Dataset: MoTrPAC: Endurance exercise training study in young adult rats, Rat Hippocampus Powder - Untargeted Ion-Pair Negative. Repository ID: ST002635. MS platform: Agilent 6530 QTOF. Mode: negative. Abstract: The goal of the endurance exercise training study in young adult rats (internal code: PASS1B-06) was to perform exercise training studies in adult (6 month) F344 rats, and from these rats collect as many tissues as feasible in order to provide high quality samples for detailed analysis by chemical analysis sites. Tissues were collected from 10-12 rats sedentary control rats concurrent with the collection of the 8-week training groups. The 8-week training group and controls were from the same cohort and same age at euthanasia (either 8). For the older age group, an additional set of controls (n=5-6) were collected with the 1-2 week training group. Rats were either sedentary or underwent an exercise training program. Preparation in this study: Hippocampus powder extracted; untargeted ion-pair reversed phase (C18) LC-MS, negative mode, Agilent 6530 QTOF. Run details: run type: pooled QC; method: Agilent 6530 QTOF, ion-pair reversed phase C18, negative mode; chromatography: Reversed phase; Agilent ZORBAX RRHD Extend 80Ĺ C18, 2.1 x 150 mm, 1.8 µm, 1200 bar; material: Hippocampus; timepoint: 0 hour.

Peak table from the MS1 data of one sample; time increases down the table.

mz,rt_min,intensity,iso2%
236.023,9.27,3.1e3,-
648.310,9.27,1.5e3,-
1101.154,9.27,1.3e3,-
824.178,9.28,4.7e3,15
1079.175,9.28,4.6e3,-
868.139,9.28,4.1e3,-
931.132,9.28,1.9e3,-
322.045,9.28,1.6e3,-
859.069,9.30,3.1e3,-
717.124,9.30,1.6e3,-
720.100,9.30,1.5e3,-
1009.100,9.30,1.5e3,-
1031.082,9.30,1.4e3,-
605.338,9.32,4.6e3,-
61.989,9.32,3.7e3,-
820.046,9.32,3.7e3,-
689.046,9.32,3.6e3,-
711.033,9.32,2.1e3,-
683.165,9.32,1.1e3,-
672.006,9.33,3.0e3,-
669.030,9.33,1.8e3,-
663.015,9.33,1.5e3,-
951.130,9.33,1.3e3,-
1191.034,9.33,1.2e3,-
861.075,9.33,1.1e3,-
691.044,9.33,9.9e2,-
133.014,9.35,3.0e3,-
1197.050,9.35,1.5e3,-
912.112,9.35,1.2e3,-
1169.055,9.35,9.9e2,-
1177.198,9.37,1.8e3,-
330.044,9.37,1.8e3,-
800.031,9.37,1.2e3,-
778.046,9.38,2.6e3,-
975.114,9.38,1.7e3,-
810.169,9.38,1.0e3,-
801.100,9.40,4.8e3,-
819.073,9.42,3.4e3,-
346.056,9.42,2.6e3,-
535.036,9.43,3.8e3,-
643.116,9.43,2.4e3,-
994.116,9.43,2.0e3,-
1016.095,9.43,1.8e3,-
841.057,9.43,1.6e3,-
130.051,9.43,1.6e3,-
1023.115,9.45,1.7e3,-
953.134,9.45,1.7e3,35
1038.082,9.45,1.6e3,-
732.068,9.45,1.3e3,-
890.136,9.45,1.1e3,-
284.089,9.45,9.8e2,-
931.163,9.47,2.0e3,-
742.113,9.47,2.0e3,-
546.107,9.47,1.2e3,-
543.086,9.48,1.6e3,-
718.140,9.48,1.3e3,-
521.105,9.50,4.3e3,-
499.130,9.50,2.4e3,-
782.138,9.50,2.2e3,-
580.057,9.50,2.2e3,-
477.148,9.50,9.9e2,-
1022.112,9.52,4.7e3,-
1095.043,9.52,3.8e3,-
387.043,9.52,2.5e3,-
740.117,9.52,1.8e3,-
1044.095,9.52,1.6e3,-
759.113,9.52,1.2e3,-
976.118,9.52,1.2e3,62
645.094,9.52,1.1e3,-
984.142,9.53,4.6e3,19
1028.105,9.53,3.6e3,-
686.123,9.53,3.3e3,-
1000.109,9.53,3.3e3,-
1004.117,9.53,3.0e3,-
1026.101,9.53,1.5e3,-
688.060,9.53,1.3e3,-
929.050,9.53,1.3e3,-
998.100,9.53,1.2e3,-
710.042,9.53,1.1e3,-
88.041,9.53,1.1e3,-
544.087,9.53,1.1e3,-
907.070,9.53,1.0e3,-
491.029,9.53,9.8e2,-
1042.067,9.53,9.7e2,-
415.035,9.55,3.0e3,-
1177.151,9.55,1.4e3,-
1020.087,9.55,1.1e3,-
409.024,9.55,1.1e3,-
612.065,9.57,2.3e3,-
273.965,9.57,1.2e3,-
708.104,9.57,1.1e3,-
456.048,9.58,3.2e3,-
649.365,9.58,2.5e3,-
653.078,9.58,1.6e3,-
450.032,9.58,1.2e3,-
675.060,9.60,2.0e3,-
974.107,9.60,1.7e3,-
478.030,9.60,1.6e3,-
673.052,9.60,1.4e3,-
610.059,9.60,1.2e3,-
